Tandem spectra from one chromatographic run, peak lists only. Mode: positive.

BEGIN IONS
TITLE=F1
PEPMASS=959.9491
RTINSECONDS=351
959.958 100
831.104 24
957.619 23
654.581 21
920.768 20
355.156 18
593.711 18
794.677 18
703.719 18
750.826 17
241.216 16
786.162 16
546.982 15
636.377 15
169.023 15
354.110 15
900.207 15
913.706 14
646.749 14
385.994 14
949.997 14
567.684 13
631.298 13
671.848 13
786.870 13
645.357 12
801.882 12
904.581 12
429.136 11
957.111 11
782.441 11
572.041 10
566.113 10
878.612 10
843.041 8
892.561 8
END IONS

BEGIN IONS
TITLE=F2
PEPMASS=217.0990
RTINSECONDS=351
217.102 100
185.031 7
END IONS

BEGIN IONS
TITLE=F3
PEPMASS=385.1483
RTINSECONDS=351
385.152 100
367.143 97
383.285 38
243.161 24
287.187 24
336.830 23
282.278 23
362.216 21
377.847 20
270.181 19
320.817 19
371.386 19
85.029 18
327.249 18
305.201 18
369.150 17
368.150 17
350.853 16
279.229 16
279.883 16
225.222 15
375.877 14
339.229 14
337.213 13
368.876 13
259.154 12
261.191 12
349.199 12
350.139 12
343.113 11
261.167 11
330.379 11
374.360 11
292.907 11
382.410 9
345.215 8
END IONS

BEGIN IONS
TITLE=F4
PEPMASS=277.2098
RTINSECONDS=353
277.214 100
161.126 16
248.944 16
109.101 14
195.134 14
105.067 12
266.947 11
259.208 11
163.145 11
95.089 11
135.117 10
207.128 9
215.878 8
149.126 8
199.123 8
163.984 7
234.955 7
272.886 7
220.954 7
130.075 7
188.979 6
164.110 6
165.054 2
END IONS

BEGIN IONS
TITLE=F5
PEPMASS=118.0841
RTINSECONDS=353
118.087 100
100.026 19
END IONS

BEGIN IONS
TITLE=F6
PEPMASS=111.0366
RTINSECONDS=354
97.028 100
99.014 85
92.945 84
100.015 77
74.975 75
88.025 66
END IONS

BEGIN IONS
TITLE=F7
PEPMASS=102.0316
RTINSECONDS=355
88.022 100
84.960 40
79.018 35
97.028 28
END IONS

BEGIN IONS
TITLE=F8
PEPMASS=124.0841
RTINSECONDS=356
124.086 100
88.953 16
END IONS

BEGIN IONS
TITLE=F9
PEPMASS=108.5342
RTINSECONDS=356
98.512 100
90.951 19
92.988 4
75.640 4
END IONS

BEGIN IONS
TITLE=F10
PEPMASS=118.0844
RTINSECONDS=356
118.085 100
97.995 23
END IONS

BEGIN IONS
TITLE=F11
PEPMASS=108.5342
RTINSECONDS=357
98.512 100
99.531 48
108.536 28
90.948 22
99.012 22
77.503 18
100.591 9
79.292 4
END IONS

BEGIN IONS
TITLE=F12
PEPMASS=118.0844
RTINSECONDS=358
118.086 100
100.440 3
END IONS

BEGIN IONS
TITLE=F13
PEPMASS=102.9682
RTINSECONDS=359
84.959 100
88.031 46
91.024 37
END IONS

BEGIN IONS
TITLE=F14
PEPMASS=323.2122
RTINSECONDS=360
177.129 100
277.109 97
321.232 88
290.904 81
321.149 79
101.050 63
271.921 55
287.205 22
215.043 15
END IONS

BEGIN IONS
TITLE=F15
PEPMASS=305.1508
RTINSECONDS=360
273.061 100
303.170 90
137.098 83
239.953 74
169.007 71
285.270 68
153.128 66
281.921 66
303.141 58
287.769 17
298.994 17
END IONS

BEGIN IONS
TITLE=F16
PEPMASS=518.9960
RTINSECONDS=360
498.490 100
517.332 90
507.497 89
507.992 45
434.852 31
516.496 30
498.889 30
260.162 25
475.242 24
507.316 20
411.261 18
173.991 18
304.871 18
469.929 17
460.493 16
229.936 16
517.004 16
195.089 16
150.965 15
243.940 15
292.117 15
467.993 15
331.161 15
321.928 14
218.096 13
516.773 13
516.287 13
91.072 13
424.831 12
498.550 11
437.708 11
469.896 11
359.241 10
434.951 9
510.273 8
515.367 8
END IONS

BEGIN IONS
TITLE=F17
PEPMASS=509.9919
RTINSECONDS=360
507.501 100
313.170 49
291.938 41
498.499 37
177.111 36
507.332 36
508.424 36
229.070 34
339.932 34
109.097 31
394.857 31
316.203 30
385.870 30
228.909 28
284.953 28
453.959 26
103.071 26
393.814 26
490.796 26
507.968 26
493.253 25
473.947 25
449.309 24
405.306 23
507.577 21
227.053 19
507.794 19
251.078 19
506.814 19
352.256 18
463.316 18
508.391 18
493.872 17
END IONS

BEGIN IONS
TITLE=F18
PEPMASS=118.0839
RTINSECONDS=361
118.086 100
98.524 18
89.505 14
END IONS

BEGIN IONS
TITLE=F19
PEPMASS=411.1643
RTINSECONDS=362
331.212 100
393.160 59
251.901 35
291.039 35
85.031 26
307.208 25
389.886 25
242.904 24
382.851 22
332.213 21
172.989 21
390.917 21
280.894 20
269.164 20
386.924 20
370.379 20
394.321 17
338.170 17
390.886 17
329.894 16
175.108 16
369.161 15
365.169 15
287.181 15
393.313 14
358.884 14
304.360 8
288.195 7
408.312 6
360.726 4
END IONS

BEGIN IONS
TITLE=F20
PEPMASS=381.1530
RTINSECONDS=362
381.156 100
301.200 23
322.307 21
303.229 16
249.138 14
337.243 13
112.992 13
184.105 12
172.947 12
223.131 12
379.258 12
185.158 11
217.142 11
252.866 11
133.083 10
225.149 10
297.220 10
303.210 10
330.906 10
303.257 10
145.105 9
243.150 9
361.058 9
361.263 9
322.389 8
312.862 8
319.220 7
305.213 7
279.181 7
190.971 5
327.186 5
264.248 5
80.946 2
254.076 2
353.201 2
END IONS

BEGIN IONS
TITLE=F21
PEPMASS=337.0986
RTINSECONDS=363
337.102 100
155.935 26
335.057 25
281.179 23
329.890 21
326.054 20
304.040 19
233.072 17
133.067 16
301.203 14
259.074 10
319.298 9
119.913 4
END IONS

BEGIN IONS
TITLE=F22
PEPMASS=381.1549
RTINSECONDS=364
381.154 100
301.208 64
322.311 59
261.177 47
363.141 36
337.205 29
243.164 28
225.154 26
319.216 23
305.875 22
283.206 21
363.176 18
373.959 18
347.922 17
223.146 15
279.186 15
301.171 15
350.202 15
302.204 14
355.206 14
284.212 13
287.149 13
260.164 13
245.150 12
241.140 12
311.183 12
300.130 10
363.344 6
280.136 5
323.360 5
379.239 3
END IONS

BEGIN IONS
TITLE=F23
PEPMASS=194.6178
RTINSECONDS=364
158.956 100
174.972 53
176.981 44
177.976 43
101.020 8
END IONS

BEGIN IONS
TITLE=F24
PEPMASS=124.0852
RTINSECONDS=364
124.088 100
105.005 12
85.074 7
END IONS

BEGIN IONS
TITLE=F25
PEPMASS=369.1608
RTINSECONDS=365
369.164 100
367.363 28
142.936 23
367.272 18
105.022 14
349.206 14
321.103 12
340.116 10
290.954 9
333.166 9
225.069 8
247.238 8
160.946 8
322.302 7
315.269 6
353.279 6
233.173 5
293.067 5
274.888 5
353.234 5
343.156 3
219.027 2
END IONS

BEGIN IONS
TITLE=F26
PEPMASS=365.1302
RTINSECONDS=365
365.135 100
196.104 20
317.358 19
267.228 16
347.202 14
184.056 14
245.031 12
349.266 11
242.142 9
322.307 6
363.253 3
END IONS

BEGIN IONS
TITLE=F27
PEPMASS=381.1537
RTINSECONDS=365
301.203 100
243.164 91
319.207 86
322.316 60
261.168 59
326.801 58
259.163 49
365.139 48
136.921 42
358.213 41
299.190 40
302.205 40
355.209 38
363.149 38
198.182 36
225.156 36
194.961 34
277.183 33
182.074 32
191.059 29
246.833 29
283.185 28
190.949 26
230.982 26
309.170 26
320.220 25
337.333 25
379.202 25
364.158 24
328.152 24
200.003 17
257.139 10
168.112 8
339.202 8
END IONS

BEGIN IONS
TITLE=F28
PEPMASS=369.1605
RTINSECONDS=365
142.935 100
367.367 84
175.933 63
337.769 59
225.858 55
322.330 53
357.866 52
366.042 49
280.927 46
355.201 43
304.274 38
279.161 38
352.382 37
326.869 36
282.276 36
315.134 36
266.957 32
301.889 29
202.107 28
234.068 25
235.147 21
256.215 13
327.157 12
338.883 7
END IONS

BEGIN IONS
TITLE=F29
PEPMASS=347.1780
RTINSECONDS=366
267.225 100
338.907 15
83.023 12
310.854 11
331.887 11
335.898 11
345.246 9
320.888 8
286.932 7
268.232 7
203.137 7
270.919 5
345.186 5
END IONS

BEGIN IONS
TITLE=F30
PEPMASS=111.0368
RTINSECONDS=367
97.028 100
88.023 73
99.014 43
96.012 35
79.019 32
74.973 15
98.084 8
END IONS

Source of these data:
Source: Homo sapiens
Instrument: maXis
Run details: extract: ethanol-water 1:1; method: C18 reverse phase, ESI positive, maXis; material: facial skin swab; clinical group: healthy
Project: Shiseido skin samples
